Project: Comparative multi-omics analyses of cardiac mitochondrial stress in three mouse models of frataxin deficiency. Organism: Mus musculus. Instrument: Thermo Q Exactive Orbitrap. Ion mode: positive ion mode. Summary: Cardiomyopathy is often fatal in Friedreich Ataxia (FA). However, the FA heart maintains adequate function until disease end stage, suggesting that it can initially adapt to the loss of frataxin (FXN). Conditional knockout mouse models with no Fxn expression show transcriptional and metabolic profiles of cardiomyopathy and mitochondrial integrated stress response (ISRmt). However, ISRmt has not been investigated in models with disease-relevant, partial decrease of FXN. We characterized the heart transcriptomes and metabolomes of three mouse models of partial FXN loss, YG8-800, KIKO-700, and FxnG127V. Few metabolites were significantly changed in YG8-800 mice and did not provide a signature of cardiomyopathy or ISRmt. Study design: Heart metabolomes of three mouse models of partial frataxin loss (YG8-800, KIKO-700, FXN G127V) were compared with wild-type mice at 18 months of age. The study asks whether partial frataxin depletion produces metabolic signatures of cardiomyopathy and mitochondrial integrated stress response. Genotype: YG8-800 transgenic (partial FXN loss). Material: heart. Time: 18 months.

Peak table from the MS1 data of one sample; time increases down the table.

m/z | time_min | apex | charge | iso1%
290.085 | 5.30 | 5.9e4 | - | -
72.081 | 5.30 | 4.1e4 | - | -
372.076 | 5.32 | 5.1e4 | - | -
266.151 | 5.32 | 4.4e4 | - | -
136.055 | 5.32 | 3.0e4 | - | -
268.076 | 5.32 | 3.0e4 | - | -
177.088 | 5.32 | 3.0e4 | - | -
405.199 | 5.32 | 2.6e4 | - | -
183.048 | 5.32 | 2.6e4 | - | -
134.117 | 5.34 | 1.3e5 | - | -
112.087 | 5.34 | 1.2e5 | - | -
225.167 | 5.34 | 2.7e4 | - | -
180.101 | 5.36 | 4.9e4 | - | -
258.046 | 5.39 | 4.3e4 | - | -
230.139 | 5.41 | 3.8e5 | 1 | 12
266.195 | 5.41 | 7.5e4 | 1 | 18
119.035 | 5.41 | 4.2e4 | - | -
115.086 | 5.43 | 6.8e4 | - | -
160.061 | 5.43 | 3.4e4 | - | -
137.059 | 5.45 | 1.9e5 | - | -
204.057 | 5.45 | 1.4e5 | 1 | 13
192.138 | 5.45 | 4.1e4 | - | -
158.043 | 5.45 | 4.1e4 | - | -
224.164 | 5.47 | 2.1e5 | - | -
104.992 | 5.47 | 1.5e5 | - | -
112.050 | 5.47 | 2.7e4 | - | -
189.970 | 5.50 | 2.7e4 | - | -
136.112 | 5.52 | 6.9e4 | - | -
166.086 | 5.52 | 5.4e4 | - | -
113.071 | 5.54 | 2.1e5 | - | -
130.122 | 5.54 | 1.7e5 | 1 | 8
196.096 | 5.54 | 1.1e5 | 1 | 11
319.054 | 5.59 | 5.1e4 | - | -
270.154 | 5.61 | 1.5e5 | 1 | 13
238.164 | 5.61 | 2.9e4 | - | -
275.110 | 5.63 | 1.7e5 | 1 | 11
253.128 | 5.63 | 9.1e4 | - | -
175.144 | 5.63 | 3.1e4 | - | -
177.013 | 5.63 | 2.6e4 | - | -
203.139 | 5.65 | 5.2e4 | - | -
254.174 | 5.65 | 3.3e4 | - | -
314.091 | 5.70 | 2.7e4 | - | -
115.063 | 5.72 | 3.9e5 | 1 | 4
152.022 | 5.72 | 2.9e5 | 1 | 5
177.074 | 5.72 | 2.0e5 | 1 | 6
228.122 | 5.72 | 8.7e4 | - | -
158.030 | 5.72 | 6.2e4 | - | -
233.149 | 5.72 | 6.1e4 | - | -
86.071 | 5.72 | 4.8e4 | - | -
274.164 | 5.72 | 4.1e4 | - | -
170.117 | 5.72 | 3.9e4 | - | -
221.025 | 5.72 | 3.6e4 | - | -
196.004 | 5.72 | 3.6e4 | - | -
325.153 | 5.72 | 3.2e4 | - | -
271.112 | 5.72 | 3.0e4 | - | -
194.006 | 5.72 | 2.6e4 | - | -
196.063 | 5.76 | 9.8e4 | - | -
220.001 | 5.76 | 2.7e4 | - | -
186.091 | 5.78 | 3.5e4 | - | -
188.128 | 5.78 | 3.4e4 | - | -
170.096 | 5.81 | 8.1e4 | - | -
165.051 | 5.83 | 4.1e5 | - | -
144.065 | 5.83 | 6.6e4 | - | -
166.072 | 5.83 | 6.5e4 | - | -
146.111 | 5.83 | 3.7e4 | - | -
192.102 | 5.83 | 3.4e4 | - | -
102.128 | 5.85 | 4.2e5 | 1 | 6
270.169 | 5.85 | 3.1e5 | 1 | 17
88.075 | 5.85 | 2.0e5 | - | -
190.045 | 5.85 | 7.7e4 | - | -
168.946 | 5.85 | 5.3e4 | - | -
188.091 | 5.85 | 4.5e4 | - | -
206.027 | 5.87 | 3.9e4 | - | -
146.113 | 5.87 | 3.5e4 | - | -
232.115 | 5.89 | 1.3e5 | 1 | 14
120.102 | 5.89 | 8.3e4 | - | -
172.169 | 5.89 | 5.1e4 | - | -
126.102 | 5.89 | 2.9e4 | - | -
192.123 | 5.89 | 2.7e4 | - | -
87.044 | 5.92 | 4.5e4 | - | -
196.097 | 5.94 | 7.1e4 | - | -
218.153 | 5.94 | 5.9e4 | - | -
248.163 | 5.96 | 2.8e4 | - | -
240.120 | 5.98 | 1.7e5 | 1 | 10
266.151 | 5.98 | 1.4e5 | - | -
150.091 | 5.98 | 1.2e5 | - | -
219.136 | 5.98 | 8.3e4 | - | -
212.074 | 5.98 | 6.7e4 | - | -
268.132 | 5.98 | 4.9e4 | - | -
232.060 | 5.98 | 4.6e4 | - | -
85.028 | 5.98 | 4.6e4 | - | -
208.096 | 5.98 | 4.6e4 | - | -
290.098 | 5.98 | 3.0e4 | - | -
210.079 | 6.00 | 1.6e5 | - | -
159.065 | 6.00 | 5.8e4 | - | -
346.998 | 6.00 | 4.0e4 | - | -
146.154 | 6.00 | 2.7e4 | - | -
158.117 | 6.02 | 2.5e5 | 1 | 10
138.055 | 6.02 | 2.2e5 | - | -
325.017 | 6.02 | 9.3e4 | - | -
127.123 | 6.02 | 7.7e4 | - | -
148.097 | 6.02 | 6.6e4 | - | -
126.066 | 6.02 | 6.4e4 | - | -
189.123 | 6.02 | 5.0e4 | - | -
196.108 | 6.02 | 4.7e4 | - | -
84.081 | 6.02 | 4.4e4 | - | -
374.017 | 6.02 | 4.3e4 | - | -
215.139 | 6.02 | 3.5e4 | - | -
441.062 | 6.02 | 2.6e4 | - | -
200.996 | 6.05 | 3.8e4 | - | -
289.040 | 6.07 | 2.2e5 | 1 | 13
176.128 | 6.07 | 2.6e4 | - | -
116.107 | 6.09 | 3.2e5 | 1 | 9
166.122 | 6.09 | 2.7e5 | 1 | 12
72.080 | 6.09 | 7.7e4 | - | -
311.022 | 6.09 | 7.1e4 | - | -
263.136 | 6.09 | 5.0e4 | - | -
267.058 | 6.09 | 3.0e4 | - | -
189.073 | 6.11 | 3.8e4 | - | -
214.983 | 6.11 | 2.5e4 | - | -
229.132 | 6.13 | 9.5e4 | - | -
242.151 | 6.13 | 3.0e4 | - | -
229.139 | 6.15 | 3.4e5 | - | -
172.116 | 6.15 | 4.9e4 | - | -
175.045 | 6.15 | 3.2e4 | - | -
241.053 | 6.15 | 2.7e4 | - | -
402.211 | 6.17 | 2.4e5 | 1 | 20
70.065 | 6.17 | 1.5e5 | - | -
134.060 | 6.17 | 1.3e5 | - | -
257.980 | 6.17 | 1.1e5 | - | -
318.191 | 6.17 | 8.8e4 | - | -
233.113 | 6.17 | 6.3e4 | - | -
469.301 | 6.17 | 4.0e4 | - | -
234.133 | 6.17 | 3.5e4 | - | -
279.093 | 6.17 | 2.9e4 | - | -
165.051 | 6.19 | 4.5e5 | - | -
72.080 | 6.19 | 1.3e5 | - | -
267.110 | 6.19 | 1.3e5 | - | -
144.927 | 6.19 | 8.6e4 | - | -
129.102 | 6.19 | 7.8e4 | - | -
292.035 | 6.19 | 6.1e4 | - | -
219.071 | 6.19 | 4.2e4 | - | -
299.006 | 6.19 | 4.0e4 | - | -
139.050 | 6.21 | 1.9e5 | 1 | 6
139.098 | 6.21 | 1.7e5 | - | -
142.086 | 6.21 | 1.4e5 | - | -
121.039 | 6.21 | 7.0e4 | - | -
235.080 | 6.21 | 6.4e4 | - | -
125.083 | 6.21 | 4.6e4 | - | -
236.072 | 6.21 | 3.4e4 | - | -
229.173 | 6.24 | 1.8e5 | - | -
70.064 | 6.24 | 3.4e4 | - | -
124.024 | 6.24 | 3.4e4 | - | -
225.090 | 6.24 | 2.9e4 | - | -
229.997 | 6.24 | 2.8e4 | - | -
172.133 | 6.24 | 2.5e4 | - | -
139.061 | 6.24 | 2.5e4 | - | -
222.148 | 6.26 | 4.7e4 | - | -
120.102 | 6.28 | 2.3e5 | 1 | 6
98.071 | 6.28 | 3.4e4 | - | -
137.040 | 6.30 | 3.0e4 | - | -
196.983 | 6.34 | 5.2e4 | - | -
194.138 | 6.34 | 4.5e4 | - | -
218.966 | 6.34 | 3.0e4 | - | -
276.180 | 6.37 | 2.8e5 | 1 | 13
136.062 | 6.37 | 1.9e5 | - | -
138.043 | 6.37 | 9.5e4 | - | -
204.123 | 6.37 | 7.0e4 | - | -
160.025 | 6.37 | 5.4e4 | - | -
178.072 | 6.37 | 4.6e4 | - | -
222.036 | 6.37 | 4.5e4 | - | -
204.057 | 6.37 | 2.5e4 | - | -
295.066 | 6.39 | 4.1e5 | 1 | 11
181.009 | 6.39 | 4.0e5 | 1 | 6
202.991 | 6.39 | 1.6e5 | 1 | 12
195.099 | 6.39 | 1.5e5 | 1 | 8
225.083 | 6.39 | 8.5e4 | - | -
219.133 | 6.39 | 6.9e4 | - | -
273.084 | 6.39 | 4.7e4 | - | -
339.029 | 6.39 | 2.9e4 | - | -
131.118 | 6.39 | 2.8e4 | - | -
311.039 | 6.39 | 2.8e4 | - | -
154.072 | 6.39 | 2.6e4 | - | -
184.056 | 6.41 | 1.4e5 | - | -
241.060 | 6.41 | 5.0e4 | - | -
279.068 | 6.41 | 3.1e4 | - | -
392.096 | 6.41 | 2.8e4 | - | -
219.040 | 6.41 | 2.7e4 | - | -
210.149 | 6.43 | 2.8e5 | 1 | 13
102.066 | 6.43 | 2.4e5 | - | -
215.102 | 6.43 | 1.0e5 | - | -
231.083 | 6.43 | 8.3e4 | - | -
200.034 | 6.43 | 8.2e4 | - | -
180.101 | 6.43 | 8.1e4 | 1 | 19
244.089 | 6.43 | 6.6e4 | - | -
121.072 | 6.43 | 5.8e4 | - | -
208.133 | 6.43 | 5.7e4 | - | -
244.132 | 6.43 | 2.9e4 | - | -
209.101 | 6.45 | 4.3e4 | - | -
191.081 | 6.45 | 2.6e4 | - | -
203.062 | 6.47 | 1.5e5 | 1 | 14
178.086 | 6.47 | 1.2e5 | - | -
164.107 | 6.47 | 8.7e4 | - | -
100.039 | 6.47 | 4.1e4 | - | -
123.079 | 6.47 | 4.0e4 | - | -
260.160 | 6.52 | 7.5e4 | - | -
225.033 | 6.52 | 5.1e4 | - | -
168.065 | 6.52 | 4.2e4 | - | -
299.084 | 6.54 | 4.5e4 | - | -
112.050 | 6.56 | 1.9e5 | - | -
228.098 | 6.56 | 5.2e4 | - | -
186.091 | 6.56 | 2.6e4 | - | -
247.004 | 6.59 | 7.6e4 | 1 | 13
189.123 | 6.59 | 6.8e4 | - | -
277.102 | 6.59 | 6.4e4 | - | -
84.044 | 6.59 | 3.3e4 | - | -
262.982 | 6.59 | 2.9e4 | - | -
316.079 | 6.61 | 5.0e4 | - | -
250.079 | 6.61 | 4.7e4 | - | -
321.066 | 6.61 | 3.4e4 | - | -
202.155 | 6.63 | 2.3e5 | 1 | 12
140.070 | 6.63 | 5.7e4 | - | -
186.123 | 6.65 | 1.2e5 | - | -
165.102 | 6.65 | 5.7e4 | - | -
206.027 | 6.65 | 4.8e4 | - | -
190.155 | 6.65 | 3.9e4 | - | -
149.107 | 6.65 | 3.6e4 | - | -
102.091 | 6.67 | 1.5e5 | - | -
219.170 | 6.67 | 1.5e5 | - | -
174.149 | 6.67 | 5.4e4 | - | -
328.222 | 6.69 | 6.0e4 | - | -
244.111 | 6.69 | 4.6e4 | - | -
150.077 | 6.69 | 4.2e4 | - | -
146.165 | 6.69 | 3.7e4 | - | -
284.146 | 6.69 | 3.4e4 | - | -
120.076 | 6.69 | 2.9e4 | - | -
118.065 | 6.72 | 2.8e5 | - | -
166.078 | 6.72 | 1.1e5 | - | -
207.170 | 6.72 | 6.6e4 | - | -
250.042 | 6.72 | 5.9e4 | - | -
311.084 | 6.72 | 5.8e4 | - | -
268.008 | 6.72 | 4.9e4 | - | -
166.076 | 6.72 | 3.9e4 | - | -
352.061 | 6.72 | 3.6e4 | - | -
270.058 | 6.72 | 3.4e4 | - | -
172.112 | 6.72 | 2.7e4 | - | -
405.199 | 6.72 | 2.5e4 | - | -
169.060 | 6.74 | 2.0e5 | 1 | 7
149.060 | 6.74 | 1.2e5 | - | -
397.110 | 6.74 | 1.2e5 | 1 | 22
295.027 | 6.74 | 6.8e4 | - | -
167.083 | 6.74 | 5.3e4 | - | -
196.063 | 6.74 | 5.0e4 | - | -
72.081 | 6.74 | 4.6e4 | - | -
107.049 | 6.74 | 3.2e4 | - | -
215.076 | 6.74 | 2.7e4 | - | -
240.027 | 6.74 | 2.5e4 | - | -
144.081 | 6.76 | 2.7e5 | 1 | 11
207.112 | 6.76 | 1.3e5 | 1 | 14
103.054 | 6.76 | 1.0e5 | - | -
179.126 | 6.76 | 9.7e4 | - | -
190.086 | 6.76 | 8.9e4 | - | -
250.050 | 6.76 | 8.9e4 | - | -
289.103 | 6.76 | 8.2e4 | - | -
131.049 | 6.76 | 7.7e4 | - | -
292.052 | 6.76 | 7.7e4 | - | -
421.137 | 6.76 | 5.6e4 | - | -
213.123 | 6.76 | 4.8e4 | - | -
457.119 | 6.76 | 3.4e4 | - | -
540.194 | 6.76 | 3.2e4 | - | -
384.053 | 6.76 | 2.7e4 | - | -
290.207 | 6.76 | 2.6e4 | - | -
286.036 | 6.76 | 2.5e4 | - | -
226.024 | 6.78 | 5.5e4 | - | -
117.102 | 6.78 | 5.4e4 | - | -
255.090 | 6.78 | 4.4e4 | - | -
251.076 | 6.78 | 4.0e4 | - | -
391.093 | 6.78 | 3.3e4 | - | -
416.142 | 6.78 | 3.2e4 | - | -
482.087 | 6.78 | 2.9e4 | - | -
119.068 | 6.78 | 2.7e4 | - | -
77.079 | 6.80 | 3.8e5 | 1 | 7
166.092 | 6.80 | 9.7e4 | - | -
336.042 | 6.80 | 9.4e4 | - | -
85.028 | 6.80 | 4.4e4 | - | -
276.191 | 6.80 | 3.1e4 | - | -
360.069 | 6.80 | 2.8e4 | - | -
170.081 | 6.80 | 2.6e4 | - | -
172.075 | 6.80 | 2.6e4 | - | -
190.050 | 6.80 | 2.5e4 | - | -
148.982 | 6.82 | 1.2e5 | - | -
139.084 | 6.82 | 8.0e4 | - | -
237.086 | 6.82 | 5.4e4 | - | -
146.980 | 6.82 | 4.7e4 | - | -
114.031 | 6.82 | 3.5e4 | - | -
98.057 | 6.84 | 3.4e5 | - | -
148.097 | 6.84 | 2.4e5 | - | -
151.150 | 6.84 | 1.4e5 | - | -
134.129 | 6.84 | 1.2e5 | - | -
152.070 | 6.84 | 1.1e5 | - | -
151.136 | 6.84 | 4.9e4 | - | -
83.063 | 6.84 | 4.0e4 | - | -
241.049 | 6.84 | 3.9e4 | - | -
230.094 | 6.84 | 3.2e4 | - | -
188.128 | 6.84 | 3.2e4 | - | -
192.102 | 6.84 | 3.2e4 | - | -
112.039 | 6.84 | 2.9e4 | - | -
164.956 | 6.84 | 2.5e4 | - | -
74.060 | 6.86 | 1.2e5 | - | -
102.055 | 6.86 | 8.2e4 | - | -
134.117 | 6.86 | 4.5e4 | - | -
304.222 | 6.89 | 1.6e5 | - | -
138.055 | 6.89 | 5.3e4 | - | -
168.946 | 6.89 | 4.6e4 | - | -
186.995 | 6.89 | 4.0e4 | - | -
105.074 | 6.89 | 3.0e4 | - | -
279.191 | 6.91 | 1.8e5 | - | -
208.154 | 6.91 | 5.7e4 | - | -
186.185 | 6.91 | 5.2e4 | - | -
162.112 | 6.93 | 5.7e4 | - | -
318.077 | 6.93 | 5.3e4 | - | -
184.063 | 6.95 | 2.0e5 | - | -
389.150 | 6.95 | 7.4e4 | - | -
112.075 | 6.95 | 6.2e4 | - | -
760.218 | 6.95 | 5.6e4 | - | -
255.118 | 6.97 | 1.7e5 | - | -
100.111 | 6.97 | 1.7e5 | - | -
132.106 | 6.97 | 1.6e5 | - | -
126.055 | 6.97 | 1.3e5 | - | -
132.096 | 6.97 | 1.0e5 | - | -
176.107 | 6.97 | 9.3e4 | - | -
206.045 | 6.97 | 6.9e4 | - | -
460.223 | 6.97 | 3.6e4 | - | -
348.174 | 6.97 | 3.6e4 | - | -
432.270 | 6.99 | 3.7e5 | 1 | 23
179.005 | 6.99 | 2.5e5 | - | -
133.133 | 6.99 | 2.5e5 | - | -
106.086 | 6.99 | 2.3e5 | - | -
277.100 | 6.99 | 1.6e5 | - | -
242.078 | 6.99 | 1.5e5 | - | -
216.058 | 6.99 | 9.7e4 | - | -
387.152 | 6.99 | 3.6e4 | - | -
167.031 | 7.01 | 2.0e5 | - | -
102.091 | 7.01 | 2.0e5 | - | -
329.141 | 7.01 | 9.4e4 | - | -
217.092 | 7.01 | 8.4e4 | - | -
293.078 | 7.01 | 6.7e4 | - | -
345.186 | 7.01 | 3.7e4 | - | -
258.068 | 7.05 | 1.1e5 | - | -
261.043 | 7.05 | 4.9e4 | - | -
212.090 | 7.05 | 3.7e4 | - | -
130.086 | 7.07 | 3.3e5 | - | -
204.030 | 7.07 | 1.5e5 | - | -
204.049 | 7.07 | 4.9e4 | - | -
197.136 | 7.09 | 3.6e5 | - | -
193.154 | 7.09 | 1.9e5 | - | -
226.012 | 7.09 | 1.3e5 | - | -
179.137 | 7.09 | 1.3e5 | - | -
196.004 | 7.09 | 5.2e4 | - | -
313.142 | 7.09 | 5.1e4 | - | -
166.051 | 7.11 | 1.2e5 | - | -
267.172 | 7.11 | 6.3e4 | - | -
88.112 | 7.11 | 5.5e4 | - | -
149.023 | 7.11 | 5.1e4 | - | -
168.946 | 7.11 | 4.5e4 | - | -
118.078 | 7.13 | 1.3e5 | - | -
346.233 | 7.13 | 8.1e4 | - | -
118.071 | 7.13 | 5.1e4 | - | -
154.086 | 7.13 | 3.1e4 | - | -
159.157 | 7.15 | 1.1e5 | - | -
389.345 | 7.15 | 7.0e4 | - | -
192.102 | 7.15 | 6.7e4 | - | -
275.232 | 7.15 | 5.5e4 | - | -
176.131 | 7.15 | 4.9e4 | - | -
118.398 | 7.15 | 2.8e4 | - | -
235.165 | 7.18 | 4.2e5 | 1 | 9
156.042 | 7.18 | 4.1e5 | - | -
313.051 | 7.18 | 3.6e5 | - | -
181.014 | 7.18 | 7.7e4 | - | -
209.092 | 7.18 | 7.7e4 | - | -
181.094 | 7.18 | 5.9e4 | - | -
392.104 | 7.18 | 5.8e4 | - | -
241.227 | 7.18 | 5.4e4 | - | -
759.221 | 7.18 | 5.1e4 | - | -
354.077 | 7.18 | 3.6e4 | - | -
164.067 | 7.18 | 3.6e4 | - | -
398.028 | 7.18 | 3.3e4 | - | -
397.033 | 7.18 | 3.0e4 | - | -
195.031 | 7.18 | 3.0e4 | - | -
408.148 | 7.20 | 3.7e5 | 1 | 17
177.136 | 7.20 | 6.9e4 | - | -
376.046 | 7.20 | 6.9e4 | - | -
433.081 | 7.20 | 5.1e4 | - | -
125.090 | 7.20 | 4.1e4 | - | -
196.097 | 7.20 | 3.8e4 | - | -
349.223 | 7.20 | 3.7e4 | - | -
439.100 | 7.20 | 3.6e4 | - | -
259.190 | 7.20 | 3.6e4 | - | -
686.199 | 7.20 | 3.4e4 | - | -
202.991 | 7.20 | 3.3e4 | - | -
